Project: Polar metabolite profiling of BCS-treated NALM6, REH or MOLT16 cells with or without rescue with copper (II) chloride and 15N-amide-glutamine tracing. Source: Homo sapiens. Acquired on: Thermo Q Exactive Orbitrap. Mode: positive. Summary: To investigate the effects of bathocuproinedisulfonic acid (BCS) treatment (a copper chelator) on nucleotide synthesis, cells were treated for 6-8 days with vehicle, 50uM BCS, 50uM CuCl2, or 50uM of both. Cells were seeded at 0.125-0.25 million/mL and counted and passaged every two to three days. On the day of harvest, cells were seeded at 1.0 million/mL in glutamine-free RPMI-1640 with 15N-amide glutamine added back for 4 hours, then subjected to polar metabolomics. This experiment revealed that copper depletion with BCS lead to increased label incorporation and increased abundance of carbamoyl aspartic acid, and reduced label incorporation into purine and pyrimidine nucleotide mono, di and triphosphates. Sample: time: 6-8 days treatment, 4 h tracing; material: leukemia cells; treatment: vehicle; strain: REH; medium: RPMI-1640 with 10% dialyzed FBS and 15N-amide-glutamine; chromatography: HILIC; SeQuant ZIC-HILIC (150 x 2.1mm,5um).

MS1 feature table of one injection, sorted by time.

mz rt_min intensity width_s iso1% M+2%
388.021 13.96 2.4e5 18 14 -
73.902 13.96 2.2e5 9 - -
660.171 13.96 2.2e5 9 29 -
681.096 13.96 1.8e5 9 34 -
555.145 13.96 1.6e5 12 - -
407.053 13.96 1.1e5 15 36 -
492.182 13.96 8.7e4 7 - -
194.045 13.99 6.7e5 15 14 -
385.071 13.99 1.8e5 15 31 -
425.139 13.99 1.4e5 12 - -
84.044 13.99 1.2e5 23 - -
501.156 13.99 1.2e5 12 - -
339.102 13.99 8.7e4 12 - -
476.196 14.01 3.7e5 12 12 -
468.182 14.01 1.7e5 11 20 -
367.043 14.01 1.1e5 17 - -
222.040 14.01 8.0e4 17 - -
203.103 14.06 2.6e5 49 - -
137.117 14.06 1.3e5 20 - -
443.094 14.06 7.6e4 18 - -
154.124 14.09 2.6e5 20 - -
90.095 14.09 1.5e5 17 - -
136.100 14.09 1.4e5 17 - -
129.102 14.09 1.2e5 44 - -
403.047 14.09 9.8e4 20 - -
154.130 14.09 8.2e4 18 - -
199.091 14.11 1.4e5 20 - -
177.109 14.14 1.2e5 18 - -
507.055 14.29 9.2e4 21 - -
101.071 14.32 8.4e5 38 - -
70.065 14.44 2.1e5 8 - -
185.117 14.47 9.6e4 27 - -
371.020 14.49 1.1e5 20 - -
366.065 14.52 2.0e5 20 15 -
75.075 14.52 8.3e4 11 - -
175.091 14.52 8.1e4 233 - -
175.180 14.54 1.8e5 20 - -
175.107 14.54 1.1e5 24 - -
184.181 14.57 1.8e5 440 - -
710.360 14.57 1.7e5 18 - -
175.059 14.57 1.4e5 26 - -
157.109 14.57 1.1e5 24 - -
440.942 14.57 1.0e5 11 - -
710.502 14.57 9.3e4 9 - -
158.093 14.59 7.3e5 24 - -
329.004 14.59 1.3e5 490 - -
122.085 14.59 8.0e4 20 - -
238.115 14.59 7.7e4 20 - -
176.117 14.62 8.6e5 29 6 -
175.127 14.62 4.2e5 27 - -
184.130 14.62 3.8e5 26 - -
175.057 14.62 1.7e5 12 - -
253.096 14.62 1.4e5 26 - -
75.076 14.62 1.3e5 17 - -
187.132 14.62 1.1e5 26 - -
179.091 14.62 8.2e4 20 - -
175.132 14.62 7.9e4 29 - -
197.101 14.64 8.1e5 21 8 -
70.065 14.64 3.4e5 23 - -
175.126 14.64 2.4e5 23 - -
138.106 14.64 2.3e5 27 - -
175.129 14.64 1.7e5 24 - -
185.135 14.64 1.1e5 23 - -
213.075 14.64 7.8e4 20 - -
130.098 14.67 6.0e5 26 7 -
175.111 14.67 4.5e5 27 - -
219.083 14.67 3.8e5 20 - -
175.109 14.67 2.2e5 30 - -
116.071 14.67 2.2e5 33 - -
229.091 14.67 1.2e5 23 - -
186.134 14.67 1.1e5 26 - -
207.109 14.69 2.9e5 24 - -
167.104 14.69 2.6e5 21 - -
185.119 14.69 2.0e5 26 - -
621.691 14.69 1.1e5 9 - -
185.121 14.72 1.8e5 24 - -
621.315 14.72 1.5e5 8 - -
185.136 14.75 1.7e5 27 - -
175.182 14.77 1.1e5 11 - -
101.071 14.82 9.2e5 24 - -
139.123 14.82 4.5e5 519 - -
521.065 14.87 2.0e5 23 24 -
242.175 14.90 7.8e4 435 - -
159.077 15.15 1.3e5 41 - -
403.043 15.46 8.5e4 17 - -
218.186 15.51 3.6e5 118 11 -
430.000 15.82 2.4e5 20 18 -
456.938 15.85 3.9e5 20 19 9
434.955 15.85 1.5e5 20 22 -
478.920 15.85 9.4e4 20 - -
111.092 16.03 2.9e5 502 - -
207.098 16.15 1.3e5 34 - -
89.071 16.21 1.1e5 176 - -
798.995 16.44 1.6e5 26 36 -
206.114 16.52 2.5e5 34 12 -
236.124 16.57 4.3e5 34 9 -
315.173 16.57 1.6e5 288 - -
396.914 16.62 1.0e5 248 - -
256.263 16.62 9.4e4 182 - -
276.195 16.64 1.6e5 503 - -
322.909 16.67 1.3e5 230 - -
172.134 16.77 2.7e5 507 11 -
245.193 16.98 1.0e5 488 - -
244.190 17.06 7.1e5 551 - -
88.076 17.06 7.0e5 317 - -
170.118 17.06 1.3e5 505 - -
90.091 17.06 8.9e4 449 - -
198.149 17.06 8.8e4 453 - -
177.101 17.06 8.7e4 31 - -
162.088 17.06 8.1e4 45 - -
382.875 17.08 8.1e4 251 - -
400.886 17.11 1.2e5 237 - -
289.248 17.16 1.7e5 114 - -
155.107 17.26 7.5e4 435 - -
177.087 17.29 2.3e5 36 - -
122.007 17.42 8.2e4 239 - -
280.983 17.47 7.9e4 219 - -
304.898 17.49 1.1e5 257 - -
164.103 17.52 5.0e5 63 6 -
97.991 17.52 7.7e4 415 - -
278.902 17.62 9.1e4 219 - -
180.045 17.62 7.8e4 401 - -
274.994 17.67 1.1e5 164 - -
351.936 17.70 2.2e5 172 - -
197.017 17.73 1.5e5 193 - -
221.017 17.73 1.0e5 236 - -
311.944 17.73 8.5e4 187 - -
256.983 17.80 9.3e4 202 - -
302.242 17.80 8.3e4 84 - -
375.936 17.88 2.0e5 205 19 -
165.080 17.96 7.7e4 33 - -
198.001 18.04 9.5e4 175 - -
165.082 18.04 8.1e4 25 - -
135.077 18.14 1.5e5 31 - -
378.899 18.19 1.1e5 172 - -
273.960 18.19 1.0e5 113 - -
297.959 18.22 1.7e5 159 - -
452.880 18.22 1.5e5 164 20 -
440.942 18.22 9.9e4 39 - -
244.932 18.24 9.6e4 238 - -
144.928 18.29 4.2e5 133 - -
140.959 18.29 8.0e4 235 - -
438.841 18.32 1.2e5 85 - -
296.925 18.42 1.9e5 67 - -
120.973 18.45 7.5e4 165 - -
119.040 18.47 9.8e4 124 - -
374.902 18.50 3.4e5 148 - -
422.866 18.50 9.3e4 88 23 -
418.892 18.50 8.0e4 113 - -
143.040 18.53 3.2e5 222 - -
161.050 18.55 1.3e5 164 - -
266.914 18.55 8.0e4 67 - -
186.944 18.58 3.1e5 46 - -
378.873 18.58 8.9e4 37 - -
362.897 18.60 9.2e4 17 - -
202.934 18.60 8.4e4 34 - -
202.069 18.60 8.1e4 37 - -
226.937 18.63 2.1e5 25 14 14
292.907 18.63 2.0e5 12 - -
218.949 18.63 9.6e4 29 - -
356.855 18.63 8.2e4 15 - -
464.843 18.65 1.4e5 15 - -
398.871 18.65 1.1e5 11 - -
570.808 18.65 8.1e4 12 - -
396.847 18.65 7.6e4 12 - -
157.134 18.76 8.0e4 435 - -
331.208 18.78 1.2e5 6 - -
709.780 18.78 1.1e5 6 - -
75.055 18.78 9.7e4 64 - -
876.269 18.78 7.6e4 4 - -
162.929 18.78 7.6e4 10 - -
135.081 18.80 6.6e5 320 - -
140.972 18.80 4.1e5 22 - -
274.924 18.80 2.4e5 4 - -
288.195 18.80 1.8e5 160 - -
128.993 18.83 6.7e5 6 - -
119.086 18.83 4.9e5 268 - -
179.064 18.83 1.8e5 513 - -
168.938 18.85 2.2e5 6 - -
286.927 18.85 2.2e5 13 - -
203.223 18.85 1.9e5 27 - -
186.912 18.85 1.9e5 7 - -
112.112 18.88 2.0e5 25 - -
208.944 18.88 2.0e5 9 - -
234.077 18.88 1.4e5 332 - -
84.964 18.90 5.4e5 10 - -
896.783 18.90 3.5e5 23 - -
163.112 18.90 1.8e5 373 - -
215.125 18.90 1.3e5 15 - -
274.923 18.93 6.4e5 25 - -
128.926 18.93 1.9e5 13 - -
82.089 18.93 1.9e5 13 - -
88.978 18.93 1.6e5 22 - -
128.964 18.95 5.0e5 17 - -
918.265 18.95 3.9e5 17 - -
717.328 18.95 3.9e5 12 - -
594.832 18.95 3.7e5 20 - -
876.271 18.95 3.4e5 25 - -
100.752 18.95 2.3e5 13 - -
73.195 18.95 1.3e5 27 - -
234.927 18.97 8.4e5 22 - -
442.900 18.97 6.6e5 20 - -
84.964 18.97 6.4e5 6 - -
897.753 18.97 5.9e5 23 - -
686.326 18.97 5.5e5 22 64 -
870.697 18.97 5.4e5 23 - -
292.876 18.97 5.4e5 27 - -
938.276 18.97 5.3e5 20 - -
739.310 18.97 4.9e5 20 - -
728.820 18.97 4.3e5 19 - -
638.794 18.97 3.9e5 25 - -
697.818 18.97 3.6e5 13 - -
79.647 18.97 3.4e5 23 - -
889.741 18.97 2.8e5 23 - -
425.286 18.97 2.8e5 39 - -
711.752 18.97 2.8e5 10 - -
290.883 18.97 2.3e5 13 - -
115.123 18.97 2.3e5 26 - -
317.914 18.97 2.2e5 14 - -
687.796 19.00 9.7e5 22 - -
615.810 19.00 8.8e5 14 - -
959.751 19.00 7.9e5 22 - -
813.772 19.00 7.8e5 20 - -
771.777 19.00 7.1e5 16 - -
488.841 19.00 6.9e5 27 - -
854.289 19.00 6.4e5 17 - -
128.944 19.00 5.8e5 29 - -
572.804 19.00 5.7e5 22 - -
106.972 19.00 4.6e5 23 - -
340.898 19.00 4.3e5 29 - -
70.315 19.00 4.3e5 25 - -
209.973 19.00 3.5e5 26 - -
834.283 19.00 3.0e5 25 - -
77.642 19.00 2.9e5 13 - -
91.421 19.00 2.3e5 10 - -
79.646 19.00 2.2e5 27 - -
70.315 19.00 2.1e5 29 - -
70.753 19.00 1.8e5 25 - -
315.935 19.00 1.4e5 10 - -
128.945 19.02 8.6e5 17 - -
465.885 19.02 7.8e5 20 - -
466.855 19.02 7.5e5 19 - -
497.856 19.02 7.5e5 20 - -
583.810 19.02 7.3e5 20 - -
932.701 19.02 7.3e5 17 - -
340.859 19.02 6.8e5 27 - -
663.846 19.02 6.0e5 20 - -
980.264 19.02 5.1e5 10 - -
843.297 19.02 5.1e5 10 - -
678.765 19.02 4.8e5 13 - -
644.337 19.02 4.8e5 27 - -
812.301 19.02 4.6e5 22 - -
675.334 19.02 4.1e5 29 - -
907.274 19.02 3.9e5 25 - -
398.839 19.02 3.7e5 25 - -
633.346 19.02 3.6e5 17 - -
104.008 19.02 3.5e5 35 - -
234.821 19.02 3.5e5 32 - -
70.754 19.02 3.2e5 17 - -
877.743 19.02 3.1e5 25 - -
266.172 19.02 2.9e5 56 - -
274.788 19.02 2.7e5 30 - -
73.196 19.02 2.6e5 23 - -
779.829 19.02 2.3e5 25 - -
509.348 19.02 2.2e5 13 - -
168.888 19.02 1.7e5 30 - -
89.417 19.02 1.4e5 19 - -
645.809 19.05 9.8e5 10 - -
528.857 19.05 8.5e5 16 - -
435.854 19.05 8.3e5 23 - -
667.791 19.05 7.1e5 17 - -
404.885 19.05 6.5e5 26 - -
477.846 19.05 6.3e5 17 - -
234.902 19.05 6.0e5 22 - -
666.320 19.05 5.3e5 20 - -
582.339 19.05 4.9e5 14 - -
815.744 19.05 4.5e5 16 - -
82.026 19.05 4.2e5 27 - -
751.768 19.05 4.1e5 22 - -
235.012 19.05 3.9e5 33 - -
234.824 19.05 3.3e5 17 - -
526.832 19.05 3.2e5 23 - -
75.200 19.05 3.2e5 22 - -
318.909 19.05 2.9e5 29 - -
82.089 19.05 2.7e5 14 - -
91.421 19.05 2.6e5 10 - -
873.797 19.05 2.5e5 19 - -
378.878 19.05 2.4e5 44 - -
217.105 19.05 2.2e5 17 - -
382.904 19.05 1.9e5 17 - -
84.532 19.05 1.7e5 20 - -
261.130 19.05 1.5e5 23 - -
77.204 19.05 1.5e5 17 - -
656.800 19.07 9.6e5 20 - -
625.783 19.07 7.7e5 12 - -
896.282 19.07 6.2e5 9 - -
398.883 19.07 6.0e5 20 - -
801.309 19.07 4.8e5 20 - -
697.317 19.07 4.7e5 23 - -
747.828 19.07 4.7e5 25 - -
634.848 19.07 4.5e5 22 - -
72.758 19.07 4.1e5 25 - -
332.868 19.07 4.0e5 28 - -
991.257 19.07 4.0e5 16 113 -
689.768 19.07 3.8e5 10 - -
624.327 19.07 3.7e5 14 - -
677.307 19.07 3.6e5 20 - -
789.816 19.07 3.2e5 17 - -
761.288 19.07 3.2e5 20 - -
447.347 19.07 2.8e5 30 - -
762.759 19.07 2.8e5 17 - -
105.042 19.07 2.4e5 32 - -
571.347 19.07 2.4e5 17 - -
75.200 19.07 1.8e5 29 - -
107.641 19.07 1.8e5 14 - -
86.974 19.07 1.6e5 17 - -
110.084 19.07 1.2e5 14 - -
954.679 19.09 9.4e5 19 - -
848.714 19.09 8.5e5 20 - -
770.306 19.09 7.9e5 10 - -
823.794 19.09 7.6e5 14 - -
781.299 19.09 6.6e5 14 58 -
855.760 19.09 6.2e5 25 - -
910.719 19.09 6.2e5 22 - -
572.850 19.09 5.1e5 22 - -
320.903 19.09 4.8e5 27 - -
865.280 19.09 4.6e5 20 75 -
970.742 19.09 4.0e5 29 - -
759.316 19.09 4.0e5 25 66 -
393.862 19.09 3.6e5 23 - -
519.822 19.09 3.2e5 9 - -
708.308 19.09 3.0e5 27 - -
413.265 19.09 2.9e5 33 - -
961.723 19.09 2.8e5 9 - -
100.752 19.09 2.6e5 10 - -
845.269 19.09 2.5e5 10 - -
88.978 19.09 2.4e5 20 - -
72.757 19.09 2.2e5 28 - -
520.339 19.09 2.1e5 12 - -
80.085 19.09 1.6e5 20 - -
886.760 19.12 9.1e5 22 - -
413.859 19.12 8.5e5 17 - -
274.897 19.12 8.5e5 29 - -
590.855 19.12 7.3e5 14 - -
549.870 19.12 6.6e5 26 50 -
740.781 19.12 6.4e5 22 - -
340.863 19.12 5.2e5 25 - -
939.748 19.12 4.9e5 26 - -
792.290 19.12 4.3e5 7 - -
655.329 19.12 4.2e5 23 - -
602.349 19.12 4.2e5 17 87 -
976.662 19.12 3.7e5 23 - -
466.886 19.12 3.6e5 30 - -
994.700 19.12 3.5e5 12 - -
613.336 19.12 3.4e5 14 - -
517.865 19.12 2.2e5 10 - -
111.055 19.12 2.2e5 61 - -
946.788 19.14 9.0e5 25 - -
802.780 19.14 8.8e5 20 - -
509.850 19.14 6.4e5 22 51 -
728.319 19.14 6.2e5 23 - -
129.139 19.14 6.0e5 248 - -
625.800 19.14 5.1e5 12 - -
705.834 19.14 5.1e5 23 - -
824.763 19.14 5.0e5 20 - -
532.834 19.14 3.5e5 27 - -
949.261 19.14 3.1e5 19 - -
699.764 19.14 2.9e5 13 - -
298.921 19.14 2.8e5 16 - -
616.811 19.14 2.7e5 28 - -
711.752 19.14 2.5e5 13 - -
98.310 19.14 2.2e5 14 - -
696.845 19.14 2.2e5 14 - -
455.864 19.14 1.8e5 10 - -
85.219 19.14 1.7e5 29 - -
84.964 19.17 6.0e5 16 - -
750.296 19.17 4.6e5 9 - -
169.980 19.17 4.5e5 23 - -
823.292 19.17 4.3e5 16 - -
644.838 19.17 3.7e5 7 - -
802.813 19.17 3.2e5 23 - -
528.888 19.17 3.1e5 30 - -
846.739 19.17 3.0e5 13 - -
708.808 19.17 2.8e5 17 - -
158.097 19.17 2.5e5 53 - -
422.884 19.17 2.3e5 9 - -
398.871 19.17 1.3e5 7 - -
128.941 19.19 4.3e5 25 - -
316.919 19.19 3.6e5 29 - -
919.736 19.19 2.5e5 10 - -
770.808 19.21 3.6e5 12 - -
168.939 19.21 3.2e5 17 - -
292.907 19.21 2.6e5 10 - -
908.744 19.24 3.0e5 16 - -
311.218 19.24 2.4e5 13 - -
101.071 19.24 1.9e5 55 - -
854.789 19.24 1.8e5 9 - -
88.022 19.24 1.5e5 16 - -
215.223 19.24 1.4e5 49 - -
268.893 19.24 1.1e5 22 - -
